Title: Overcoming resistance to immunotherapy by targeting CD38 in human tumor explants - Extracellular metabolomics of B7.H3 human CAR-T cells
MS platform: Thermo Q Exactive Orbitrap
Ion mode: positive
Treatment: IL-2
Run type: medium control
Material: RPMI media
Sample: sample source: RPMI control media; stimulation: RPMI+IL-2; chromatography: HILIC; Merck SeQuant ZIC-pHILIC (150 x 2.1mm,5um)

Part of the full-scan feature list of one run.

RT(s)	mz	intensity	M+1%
119	115.037	9.5e5	-
119	148.076	8.8e5	-
119	76.909	8.7e5	-
121	398.115	3.0e6	32
121	161.040	2.7e6	-
121	87.026	1.5e6	-
121	92.057	1.2e6	-
121	75.026	7.1e5	-
121	261.106	7.1e5	-
122	510.170	1.9e6	-
122	313.098	1.4e6	-
122	76.797	1.4e6	-
122	379.144	1.1e6	-
122	291.116	9.6e5	-
122	115.034	9.5e5	-
122	182.025	6.6e5	-
123	177.068	3.2e6	-
123	217.064	2.4e6	-
123	100.021	1.4e6	-
123	76.908	4.3e5	-
125	450.322	2.7e6	-
125	263.121	2.3e6	-
125	240.232	2.1e6	-
125	128.053	2.1e6	-
125	379.070	1.2e6	-
125	375.098	9.7e5	-
125	307.165	8.4e5	-
125	393.209	8.2e5	-
125	177.102	7.5e5	-
125	77.281	3.0e5	-
126	226.180	2.7e6	-
126	367.175	2.3e6	26
126	174.058	2.3e6	-
126	432.311	2.0e6	44
126	665.208	1.3e6	-
126	371.228	1.3e6	-
126	391.284	1.2e6	-
126	617.245	1.2e6	-
126	347.082	1.1e6	-
127	414.301	1.8e6	-
127	244.191	1.6e6	-
127	349.258	7.2e5	-
127	313.238	7.1e5	-
127	615.230	5.4e5	-
127	202.119	4.6e5	-
129	329.093	2.8e6	-
129	136.076	1.7e6	-
129	533.326	1.5e6	-
129	158.118	1.1e6	-
129	349.183	1.0e6	-
129	193.144	9.4e5	-
129	366.148	7.8e5	-
129	333.144	4.1e5	-
129	297.121	3.8e5	-
129	279.116	3.7e5	-
129	264.124	3.1e5	-
130	135.102	2.9e6	-
130	231.149	2.4e6	-
130	315.264	2.2e6	17
130	321.090	2.2e6	-
130	253.143	2.2e6	-
130	251.175	8.5e5	-
130	211.144	7.3e5	-
130	368.095	6.5e5	-
130	293.150	6.4e5	-
130	281.138	4.6e5	-
130	516.301	4.5e5	-
130	524.218	4.2e5	-
131	339.155	2.1e6	-
131	490.286	1.8e6	-
131	305.157	1.5e6	-
131	233.124	1.3e6	-
131	534.312	8.9e5	-
131	212.165	8.7e5	-
131	155.118	8.6e5	-
131	510.319	8.1e5	-
131	152.082	7.3e5	-
131	267.159	7.0e5	-
131	197.128	6.7e5	-
131	368.127	6.1e5	-
131	142.123	5.8e5	-
131	316.248	5.8e5	-
131	314.232	5.5e5	-
131	303.135	5.5e5	-
131	373.081	5.1e5	-
131	255.106	5.0e5	-
131	148.087	4.1e5	-
131	325.200	3.6e5	-
131	273.091	3.3e5	-
132	374.114	3.1e6	-
132	446.260	2.9e6	-
132	274.107	2.7e6	14
132	281.095	2.1e6	-
132	212.100	2.0e6	-
132	299.149	1.4e6	-
132	262.151	1.3e6	-
132	229.155	1.2e6	-
132	466.316	1.1e6	-
132	193.097	1.1e6	-
132	302.233	9.7e5	-
